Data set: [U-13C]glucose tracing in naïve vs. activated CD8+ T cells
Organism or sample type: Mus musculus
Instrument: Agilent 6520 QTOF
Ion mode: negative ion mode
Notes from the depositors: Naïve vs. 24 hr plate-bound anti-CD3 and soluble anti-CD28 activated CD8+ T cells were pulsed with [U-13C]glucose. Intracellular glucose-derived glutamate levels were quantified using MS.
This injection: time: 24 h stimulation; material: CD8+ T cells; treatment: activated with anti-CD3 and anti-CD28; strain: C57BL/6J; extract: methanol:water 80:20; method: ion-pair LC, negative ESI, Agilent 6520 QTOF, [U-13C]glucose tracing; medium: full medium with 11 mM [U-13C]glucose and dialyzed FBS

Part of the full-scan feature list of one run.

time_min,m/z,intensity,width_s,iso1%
3.83,297.157,9.5e3,3,21
3.85,307.116,1.3e4,7,19
3.89,454.118,9.9e3,2,26
3.91,165.019,6.3e3,6,-
3.92,257.080,4.1e4,5,13
3.93,128.035,6.8e5,8,6
3.93,192.069,6.9e3,7,19
3.93,175.027,5.2e3,7,-
3.95,247.065,1.6e4,7,-
3.97,100.957,7.2e3,6,-
3.98,160.062,5.5e3,5,-
3.98,162.068,8.5e3,5,-
3.98,269.133,5.9e3,3,22
3.99,119.035,8.7e3,28,7
4.02,149.036,7.7e3,11,-
4.02,147.030,3.8e4,10,-
4.06,61.987,1.0e4,11,-
4.06,235.056,7.1e3,9,-
4.06,233.050,1.3e4,9,-
4.06,117.011,6.1e3,17,-
4.06,148.052,5.6e3,6,-
4.07,137.028,2.1e4,16,4
4.07,115.003,1.3e4,17,-
4.17,371.065,7.8e3,2,25
4.24,133.015,1.8e5,16,15
4.24,135.021,8.4e4,16,-
4.24,276.032,7.3e3,13,-
4.24,136.024,5.3e4,16,-
4.24,277.033,1.5e4,13,-
4.24,279.039,8.4e3,13,-
4.25,278.037,1.1e4,13,-
4.25,275.026,1.4e4,13,-
4.31,132.029,7.4e3,3,-
4.32,175.017,4.5e4,3,-
4.32,177.024,2.1e4,3,-
4.32,176.021,1.0e4,3,-
4.32,173.010,1.0e4,2,-
4.32,179.031,5.8e3,2,-
4.32,178.027,1.4e4,2,-
4.32,130.023,1.4e4,2,-
4.34,353.055,4.4e4,2,23
4.35,447.142,1.2e4,2,22
4.35,174.041,6.9e3,2,-
4.35,128.012,9.2e3,4,-
4.38,112.986,3.3e5,60,2
4.39,68.995,8.2e4,60,-
4.43,273.131,1.9e4,8,29
4.62,128.010,1.5e4,9,8
4.65,568.361,2.2e4,3,-
4.67,569.362,9.5e3,3,26
4.68,566.346,1.5e4,3,33
4.71,555.380,7.4e3,3,53
4.72,543.342,1.3e4,3,29
4.72,540.331,4.4e4,3,29
4.72,557.387,7.5e3,3,26
4.72,553.374,5.6e3,3,-
4.76,568.361,1.9e4,2,40
4.76,480.308,9.9e3,3,-
4.78,566.345,1.5e4,2,28
4.78,478.293,5.9e3,2,26
4.78,481.308,5.7e3,3,-
4.80,543.341,1.2e4,2,29
4.81,540.331,3.8e4,2,30
4.81,555.379,7.0e3,2,47
4.81,557.386,5.7e3,2,33
4.81,220.092,5.4e3,4,-
4.83,175.024,1.7e4,5,-
4.85,966.000,6.0e3,13,-
4.93,362.071,1.7e4,5,-
4.93,149.045,1.1e4,8,-
4.93,364.078,7.2e3,5,-
4.93,363.074,7.2e3,5,-
4.94,284.055,1.6e4,5,-
4.94,285.058,5.6e3,5,-
4.95,286.058,1.1e4,5,-
4.95,243.061,8.1e3,6,-
4.95,248.078,4.6e4,5,-
4.96,294.084,1.9e4,6,-
4.96,249.082,1.6e4,5,-
4.96,296.090,8.5e3,6,-
4.96,295.087,7.0e3,6,-
4.96,250.085,1.9e4,6,-
4.97,251.088,8.2e3,6,17
4.99,135.030,1.7e4,5,-
4.99,136.033,7.2e3,5,-
5.07,175.034,7.6e3,4,-
5.17,139.042,6.3e3,9,-
5.20,289.067,7.9e3,5,14
5.23,1033.988,8.2e3,27,-
5.24,151.025,6.7e3,4,-
5.25,157.036,1.4e4,4,-
5.28,130.087,2.0e4,2,7
5.30,206.103,7.3e3,2,9
5.32,196.037,3.7e4,11,-
5.32,197.040,1.6e4,11,-
5.33,193.026,1.3e5,11,23
5.33,195.033,6.5e4,11,-
5.33,191.020,4.0e4,11,-
5.33,192.023,1.1e4,10,-
5.33,164.071,5.8e3,2,15
5.34,124.991,2.4e4,2,3
5.41,955.996,8.2e3,3,-
5.43,619.302,5.5e3,2,36
5.44,622.313,1.1e4,2,32
5.48,160.842,5.7e3,7,-
5.48,162.839,5.4e3,9,-
5.49,955.971,1.2e4,4,22
5.49,602.329,1.7e4,2,30
5.49,599.319,9.0e3,2,-
5.50,622.298,8.7e3,2,33
5.50,616.375,5.2e3,3,57
5.51,600.316,9.8e3,2,37
5.52,179.057,7.5e3,6,10
5.56,195.811,1.3e4,12,-
5.56,197.809,1.6e4,12,-
5.56,199.806,7.6e3,12,-
5.58,955.996,1.1e4,5,-
5.67,182.836,1.3e4,9,-
5.67,262.763,6.7e3,8,-
5.68,404.640,7.6e3,8,-
5.68,776.313,5.7e3,7,24
5.68,1301.850,5.0e3,6,-
5.68,258.768,3.4e4,9,-
5.68,782.305,1.4e4,7,18
5.68,628.442,1.1e4,7,-
5.68,410.632,9.6e3,8,-
5.68,930.176,6.8e3,6,-
5.69,108.902,2.1e5,10,-
5.69,1004.111,1.8e4,6,15
5.69,406.637,1.8e4,8,-
5.69,632.437,1.6e4,7,-
5.69,778.310,1.2e4,7,-
5.69,478.575,7.6e3,7,-
5.69,702.377,7.6e3,7,-
5.69,1227.914,6.1e3,6,-
5.69,1010.104,5.7e3,6,-
5.69,110.899,1.5e5,10,-
5.69,332.703,4.5e4,8,-
5.69,334.700,3.5e4,8,-
5.69,112.896,3.2e4,9,-
5.69,480.572,2.0e4,7,-
5.69,260.765,2.0e4,10,-
5.69,556.505,2.0e4,7,-
5.69,558.502,1.8e4,7,-
5.69,408.635,1.8e4,8,-
5.69,484.568,1.6e4,7,-
5.69,706.372,1.5e4,7,-
5.69,634.435,1.0e4,7,-
5.69,1225.916,5.8e3,6,-
5.69,858.238,5.7e3,6,10
5.69,852.245,5.5e3,6,-
5.69,482.570,2.5e4,7,-
5.69,256.771,2.3e4,8,-
5.69,780.308,1.8e4,6,23
5.69,336.698,1.6e4,8,-
5.69,554.508,1.5e4,7,-
5.69,708.370,1.1e4,7,-
5.69,1008.106,1.1e4,6,-
5.69,1000.115,8.5e3,7,16
5.69,854.242,7.9e3,7,13
5.69,486.564,7.8e3,7,-
5.69,186.830,6.9e3,9,-
5.69,710.368,6.4e3,7,-
5.70,330.705,2.3e4,8,-
5.70,630.440,1.6e4,7,-
5.70,1002.113,1.6e4,6,-
5.70,184.833,1.5e4,9,-
5.70,704.375,1.3e4,7,-
5.70,560.499,9.3e3,7,-
5.70,928.178,6.1e3,6,37
5.70,1229.911,5.6e3,6,-
5.74,955.997,6.1e3,3,20
5.77,118.931,1.1e4,3,-
5.79,1002.113,8.7e3,2,13
5.79,1004.110,9.8e3,2,13
5.79,1008.107,5.8e3,2,-
5.79,256.771,1.6e4,3,-
5.79,482.570,1.4e4,3,-
5.79,260.765,1.4e4,3,-
5.79,558.502,9.5e3,3,-
5.79,780.307,9.3e3,2,22
5.79,632.437,9.2e3,2,-
5.79,630.440,9.1e3,2,-
5.79,554.508,8.5e3,2,-
5.79,706.372,8.5e3,2,-
5.79,778.311,7.5e3,2,23
5.79,704.374,7.3e3,2,-
5.79,628.442,6.1e3,2,-
5.79,708.369,6.1e3,2,-
5.79,634.434,5.9e3,2,-
5.80,332.703,3.1e4,3,-
5.80,258.768,2.4e4,3,-
5.80,334.700,2.4e4,3,-
5.80,330.705,1.5e4,3,-
5.80,556.504,1.2e4,2,-
5.80,406.638,1.1e4,3,-
5.80,336.698,1.1e4,3,-
5.80,484.567,1.0e4,3,-
5.80,410.632,7.4e3,3,-
5.80,486.565,5.4e3,3,-
5.80,560.500,5.3e3,2,-
5.80,408.635,1.3e4,3,-
5.80,480.573,1.2e4,2,-
5.80,404.640,5.2e3,3,-
5.90,199.804,6.7e3,7,-
5.91,162.839,9.5e3,6,-
5.91,195.810,9.2e3,7,-
5.91,160.842,9.2e3,6,-
5.92,197.808,1.2e4,7,-
5.93,112.986,1.5e5,8,2
5.93,68.996,3.7e4,8,2
5.93,215.032,6.1e3,4,-
5.99,970.321,8.3e3,5,-
5.99,856.400,6.1e3,5,-
6.00,618.564,1.8e4,5,-
6.00,386.722,1.7e4,5,-
6.00,388.719,8.6e3,5,-
6.00,506.638,8.1e3,5,-
6.00,498.649,5.9e3,5,-
6.00,1032.279,5.1e3,5,23
6.00,326.765,2.8e4,5,-
6.00,502.643,2.2e4,5,-
6.00,678.522,1.5e4,5,-
6.00,558.607,1.3e4,5,-
6.00,676.525,1.3e4,5,33
6.00,680.520,1.1e4,5,-
6.00,212.841,1.1e4,5,-
6.00,734.485,8.0e3,5,46
6.00,738.480,7.6e3,5,-
6.00,382.728,7.6e3,5,-
6.00,648.543,5.8e3,5,-
6.00,649.542,5.7e3,5,-
6.01,92.928,7.4e4,6,-
6.01,270.802,4.6e4,5,-
6.01,266.808,4.3e4,5,-
6.01,152.884,2.8e4,6,-
6.01,444.683,2.3e4,5,-
6.01,208.847,1.8e4,6,-
6.01,500.646,1.7e4,5,5
6.01,504.641,1.6e4,5,-
6.01,272.799,1.5e4,5,-
6.01,96.922,1.3e4,6,-
6.01,798.439,9.8e3,5,-
6.01,852.404,9.4e3,5,-
6.01,564.598,9.3e3,5,-
6.01,854.401,9.1e3,5,28
6.01,912.362,6.6e3,5,-
6.01,674.528,6.2e3,5,30
6.01,850.406,5.9e3,5,-
6.01,910.364,5.4e3,5,54
6.01,268.805,7.1e4,5,-
6.01,328.762,2.2e4,5,-
6.01,442.686,2.0e4,5,-
6.01,560.604,1.9e4,5,-
6.01,794.443,1.8e4,5,21
6.01,384.725,1.7e4,5,-
6.01,562.600,1.7e4,5,-
6.01,324.768,1.4e4,5,-
6.01,792.445,1.4e4,5,24
6.01,616.567,9.6e3,5,31
6.01,154.881,9.5e3,5,-
6.01,330.759,9.5e3,5,-
6.01,1028.282,8.2e3,5,-
6.01,1030.280,7.4e3,5,-
6.01,972.320,7.0e3,5,-
6.01,1026.286,6.0e3,5,33
6.01,619.564,5.4e3,5,-
6.01,94.925,4.7e4,6,-
6.01,150.887,2.8e4,6,-
6.01,210.844,2.3e4,6,-
6.01,446.680,1.4e4,5,-
6.01,440.688,7.3e3,5,-
6.01,790.448,5.7e3,5,20
6.01,682.521,5.2e3,5,-
6.02,620.561,1.8e4,5,-
6.02,622.560,1.1e4,5,-
6.02,736.482,9.8e3,5,39
6.02,968.325,6.9e3,5,-
6.02,624.563,5.1e3,5,-
6.02,448.677,5.8e3,5,-
6.04,154.973,5.4e3,1,-
6.04,220.873,5.3e3,2,-
6.05,288.858,8.8e3,2,-
6.05,102.957,3.8e4,2,2
6.05,296.890,1.2e4,1,-
6.05,228.902,9.1e3,1,-
6.05,298.887,8.6e3,1,-
6.05,170.944,5.9e3,5,-
6.05,230.899,5.6e3,1,-
6.05,500.852,6.9e3,2,-
6.05,364.878,6.9e3,1,-
6.05,432.864,6.2e3,2,-
6.06,238.931,2.2e4,3,-
6.06,306.919,2.1e4,4,-
6.06,568.840,7.1e3,2,10
6.06,240.929,6.8e3,4,-
6.06,636.827,5.9e3,2,11
6.06,308.916,7.3e3,4,-
6.06,704.814,6.0e3,2,20
6.06,772.801,5.0e3,3,-
6.07,510.882,1.5e4,6,9
6.07,442.894,1.4e4,5,10
6.07,374.906,1.3e4,5,6
6.08,578.869,1.4e4,7,11
6.08,714.844,1.2e4,8,18
6.08,782.832,1.1e4,7,24
6.09,646.857,1.2e4,7,-
6.09,850.820,7.9e3,8,31
6.09,918.808,6.4e3,9,-
6.13,317.951,5.5e3,22,-
6.19,453.926,5.8e3,14,-
6.20,657.889,5.3e3,12,-
6.20,589.901,6.8e3,13,-
6.20,1098.807,5.7e3,10,-
6.21,520.911,6.9e4,14,9
6.21,860.849,3.2e4,12,-
6.21,962.831,8.0e3,10,21
6.21,316.948,8.8e4,21,-
6.21,588.899,6.7e4,14,-
6.21,792.861,4.0e4,12,14
6.21,928.836,2.4e4,12,17
6.21,1030.819,6.7e3,11,-
6.22,248.961,1.0e5,21,-
6.22,452.923,7.1e4,20,-
6.22,384.936,6.6e4,20,7
6.22,724.873,4.1e4,13,-
6.22,1064.812,1.3e4,11,22
6.23,826.855,1.1e4,11,18
6.23,1200.787,8.6e3,10,-
6.23,758.868,7.8e3,11,-
6.23,656.886,4.5e4,13,-
6.23,894.843,9.4e3,11,-
6.23,861.852,5.0e3,10,-
6.23,996.824,1.7e4,12,-
6.23,1166.794,5.5e3,10,26
6.23,1336.762,5.1e3,10,32
6.24,725.877,5.4e3,12,-
6.25,1132.799,1.1e4,10,-
6.26,1268.775,6.8e3,10,29
6.34,453.990,1.3e4,3,12
6.34,250.030,8.8e3,3,-
6.34,966.002,1.5e4,7,-
6.34,589.966,1.4e4,2,-
6.34,386.005,1.3e4,3,15
6.34,182.043,1.3e4,3,9
6.34,521.977,1.2e4,3,-
6.34,318.017,1.1e4,3,13
6.34,793.926,1.1e4,3,-
6.35,657.953,1.4e4,3,-
6.35,725.941,1.1e4,3,-
6.35,861.913,1.0e4,3,-
6.35,929.900,9.0e3,4,-
6.35,997.889,6.9e3,3,-
6.35,1065.875,5.7e3,3,-
6.36,928.835,1.5e4,3,-
6.37,1064.811,7.5e3,2,-
6.37,826.855,6.0e3,2,-
6.37,1132.799,5.4e3,2,-
6.37,996.823,1.0e4,3,-
6.38,453.925,5.5e3,3,-
6.38,866.361,5.0e3,2,22
6.38,1075.834,8.2e3,2,31
6.38,1143.821,6.5e3,2,-
6.38,1211.808,5.5e3,2,34
6.39,112.986,2.3e5,30,2
6.39,180.973,4.0e4,24,-
6.39,871.870,1.7e4,2,20
6.39,939.858,1.5e4,2,23
6.39,249.964,5.4e3,21,-
6.39,531.933,3.2e4,3,12
6.39,599.920,3.2e4,3,13
6.39,667.908,3.0e4,3,14
6.39,735.895,2.4e4,3,15
6.39,803.882,1.9e4,3,20
6.39,1007.846,1.1e4,2,26
6.40,463.945,3.3e4,3,10
6.40,1154.843,5.6e3,2,32
6.40,327.970,4.0e4,3,8
6.40,395.957,3.9e4,3,9
6.40,814.904,1.1e4,3,19
6.40,882.892,9.5e3,2,19
6.40,950.879,8.6e3,3,21
6.40,1018.869,7.3e3,2,26
6.40,1086.854,6.2e3,2,28
6.40,191.995,8.9e4,3,4
6.40,746.917,1.3e4,3,18
6.41,259.982,3.2e4,3,6
6.41,678.929,1.2e4,2,16
6.41,542.955,1.2e4,3,16
6.41,610.942,1.2e4,2,16
6.41,124.007,1.1e5,3,3
6.41,271.004,1.9e4,2,7
6.41,474.966,1.3e4,2,12
6.41,406.979,1.3e4,2,9
6.41,338.991,8.2e3,2,-
6.41,825.926,5.1e3,2,-
6.42,187.092,5.7e4,2,-
6.42,233.097,7.1e3,2,-
6.42,301.084,1.1e4,2,-
6.42,181.071,9.0e3,2,-
